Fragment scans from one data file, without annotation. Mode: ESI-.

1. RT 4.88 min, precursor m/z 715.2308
(216.2401 100%) (421.0739 18%) (438.7721 23%) (671.3642 20%)
(687.6644 19%)

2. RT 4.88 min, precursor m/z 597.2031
(59.0138 19%) (191.0558 50%) (215.9445 100%) (255.0924 17%)
(295.1032 40%)

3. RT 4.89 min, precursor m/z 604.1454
(74.9617 4%) (82.0155 3%) (96.9601 4%) (128.0338 4%)
(141.0012 8%) (153.0186 4%) (168.9961 100%) (218.1904 4%)
(218.2116 10%) (272.0895 5%) (442.0907 11%)

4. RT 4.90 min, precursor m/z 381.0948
(50.9335 20%) (96.9600 22%) (115.9208 23%) (216.1066 100%)
(334.3251 23%)

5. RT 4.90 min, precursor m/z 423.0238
(59.0139 4%) (71.0135 3%) (99.9255 27%) (100.9333 3%)
(113.0245 3%) (114.9489 4%) (115.9203 63%) (116.9283 100%)
(119.0501 8%) (119.9541 3%) (120.9037 3%) (163.0405 5%)
(199.0071 6%) (215.0013 3%) (227.0012 13%) (244.9769 6%)
(257.9644 4%) (361.0577 5%) (387.0396 7%)

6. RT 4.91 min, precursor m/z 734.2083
(62.9957 15%) (96.0745 15%) (156.1820 14%) (215.8972 100%)
(340.8178 16%)

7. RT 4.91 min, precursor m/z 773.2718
(55.6569 77%) (55.9796 85%) (61.4995 78%) (194.4674 80%)
(224.7279 99%) (259.8304 100%) (378.8456 87%)

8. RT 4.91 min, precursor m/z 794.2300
(114.1014 75%) (202.0805 78%) (497.2164 100%) (514.3773 80%)
(614.8246 89%)

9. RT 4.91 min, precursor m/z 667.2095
(53.6091 16%) (54.5179 18%) (55.9105 19%) (64.5846 15%)
(87.6035 19%) (103.3573 14%) (215.9182 100%) (216.7363 19%)

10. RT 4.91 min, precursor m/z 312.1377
(90.9332 78%) (99.9256 73%) (115.9203 72%) (116.9286 61%)
(136.0329 54%) (151.0401 59%) (178.0585 80%) (178.1416 52%)
(211.9160 57%) (219.7799 100%) (223.0037 47%) (255.0297 55%)
(266.9951 60%) (283.0238 86%) (285.0035 98%) (298.0460 56%)

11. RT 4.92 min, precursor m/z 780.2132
(69.0691 34%) (85.9107 31%) (129.1526 34%) (214.1101 34%)
(215.9309 100%) (215.9579 87%) (239.7824 34%) (304.1094 29%)
(422.0028 35%) (438.1620 39%)

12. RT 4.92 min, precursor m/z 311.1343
(90.9231 12%) (100.9316 24%) (135.0458 13%) (174.9834 13%)
(206.9730 89%) (218.1049 37%) (218.9734 73%) (220.9895 30%)
(224.9847 24%) (234.9686 25%) (264.9797 23%) (266.9942 100%)
(282.9901 26%)

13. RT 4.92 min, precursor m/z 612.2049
(51.3034 25%) (59.5163 24%) (77.0858 28%) (119.1438 23%)
(216.3460 100%) (216.3713 58%)

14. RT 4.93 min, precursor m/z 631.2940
(177.1655 21%) (216.8442 100%) (428.5054 26%) (470.5641 24%)
(484.4485 25%)

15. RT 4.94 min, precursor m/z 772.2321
(74.8963 91%) (161.0608 95%) (206.9738 90%) (260.1133 97%)
(303.8371 89%) (407.4661 85%) (577.1738 97%) (580.8813 100%)

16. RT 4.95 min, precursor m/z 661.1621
(62.0582 21%) (81.9490 21%) (132.8655 20%) (216.1994 100%)
(334.2188 23%)

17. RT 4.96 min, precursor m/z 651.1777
(51.5454 22%) (63.5974 21%) (70.8451 21%) (202.5863 24%)
(208.4260 21%) (216.4688 100%) (216.4898 37%) (237.0403 22%)
(351.0548 32%)

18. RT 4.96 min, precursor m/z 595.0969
(74.9143 2%) (99.9255 7%) (116.9283 100%) (117.9283 3%)
(191.0556 2%) (199.1477 2%) (215.9367 7%) (215.9617 4%)

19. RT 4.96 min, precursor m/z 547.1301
(85.0293 100%) (116.9282 13%) (147.0302 15%) (183.1331 9%)
(191.0190 37%) (216.2751 30%) (292.1714 9%) (318.7343 10%)
(442.1722 10%)

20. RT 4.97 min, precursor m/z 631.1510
(112.9584 34%) (216.9881 80%) (217.0126 100%) (316.9805 39%)
(555.6153 39%) (584.6009 34%) (627.0812 44%)

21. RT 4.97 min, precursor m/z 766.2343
(215.8470 100%) (215.8721 48%) (355.1974 25%) (495.6743 27%)
(541.2881 30%)

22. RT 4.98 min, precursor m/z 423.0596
(59.0138 3%) (71.0139 2%) (79.9575 1%) (87.0087 1%)
(89.0245 1%) (99.9257 18%) (100.9335 2%) (114.9491 4%)
(115.9205 27%) (116.9284 100%) (117.9284 2%) (119.0500 13%)
(135.0450 2%) (158.9388 3%) (163.0403 5%) (169.9304 1%)
(181.0498 3%) (199.0067 5%) (215.0013 3%) (227.0015 12%)
(261.0068 2%) (297.0074 2%) (361.0581 2%) (387.0379 6%)
(423.0597 35%)

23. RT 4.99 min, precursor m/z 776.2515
(69.9251 17%) (95.0302 16%) (103.0889 16%) (216.0938 100%)
(356.8584 18%) (581.6983 17%)

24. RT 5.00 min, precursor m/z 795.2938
(216.7871 100%) (303.8236 23%) (409.2904 24%) (616.6274 26%)
(733.7083 26%)

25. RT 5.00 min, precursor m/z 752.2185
(216.0754 46%) (216.1001 100%) (269.9476 31%) (427.3941 28%)
(524.8710 24%)

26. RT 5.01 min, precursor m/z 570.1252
(78.9179 2%) (79.9571 3%) (96.9598 100%) (145.0022 2%)
(176.1339 2%) (216.8902 6%) (258.8602 2%)

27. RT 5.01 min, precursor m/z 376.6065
(58.0856 30%) (71.0137 27%) (134.0468 100%) (135.0451 70%)
(161.0238 90%) (179.0336 31%) (200.0139 70%) (208.0303 28%)
(215.0387 33%) (247.9427 32%) (283.0699 68%)

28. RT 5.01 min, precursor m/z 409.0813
(71.0136 5%) (80.9651 3%) (96.9598 100%) (99.9258 5%)
(115.9205 3%) (116.9282 72%) (138.9706 8%) (149.0245 6%)
(150.0318 9%) (152.0117 3%) (164.0486 3%) (165.0553 15%)
(167.0351 3%) (195.0663 4%) (223.2042 4%) (241.0020 58%)
(296.6986 3%) (361.1284 5%)

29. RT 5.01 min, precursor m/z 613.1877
(59.9068 29%) (88.9303 33%) (94.0671 32%) (218.1334 100%)
(283.8188 31%)

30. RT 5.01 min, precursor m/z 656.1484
(161.0240 100%) (205.1684 54%) (207.8901 51%) (266.9386 53%)
(295.7272 46%) (545.1074 62%)

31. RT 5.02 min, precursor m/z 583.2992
(135.0450 100%) (136.0482 2%) (207.1134 1%) (249.1241 22%)
(274.1186 1%) (291.1458 70%) (292.1483 3%)

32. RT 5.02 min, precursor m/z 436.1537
(96.9603 21%) (116.9280 28%) (216.7925 100%) (387.4294 24%)

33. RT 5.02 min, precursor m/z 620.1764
(133.0293 50%) (135.0444 49%) (161.0240 100%) (175.1498 32%)
(238.7893 31%) (306.0777 60%) (404.9088 35%)

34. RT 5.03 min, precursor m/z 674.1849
(58.9299 67%) (122.0845 67%) (137.0173 69%) (303.8237 100%)

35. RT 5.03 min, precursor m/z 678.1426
(215.9572 31%) (216.0646 45%) (216.0900 100%) (554.8577 29%)
(577.2574 32%)

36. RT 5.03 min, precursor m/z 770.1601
(85.0767 71%) (85.9486 85%) (90.0577 81%) (250.9340 92%)
(335.9527 89%) (355.1261 85%) (576.6510 100%)

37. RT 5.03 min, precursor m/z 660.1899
(162.9586 20%) (214.1335 15%) (215.8961 100%) (480.6571 18%)
(568.1978 16%) (634.4074 21%)

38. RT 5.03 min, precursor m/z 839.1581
(65.6722 87%) (76.1918 85%) (113.2955 81%) (168.2207 79%)
(184.6199 93%) (382.1950 98%) (817.7129 100%)

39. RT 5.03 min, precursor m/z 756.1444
(57.9226 15%) (199.7637 21%) (216.2057 100%) (428.4992 18%)
(504.4135 20%) (732.8549 22%)

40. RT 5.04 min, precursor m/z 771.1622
(59.4895 29%) (69.9535 30%) (70.6807 24%) (77.8233 32%)
(166.3257 26%) (183.0139 25%) (216.6284 100%) (216.6509 41%)
(603.0940 36%)
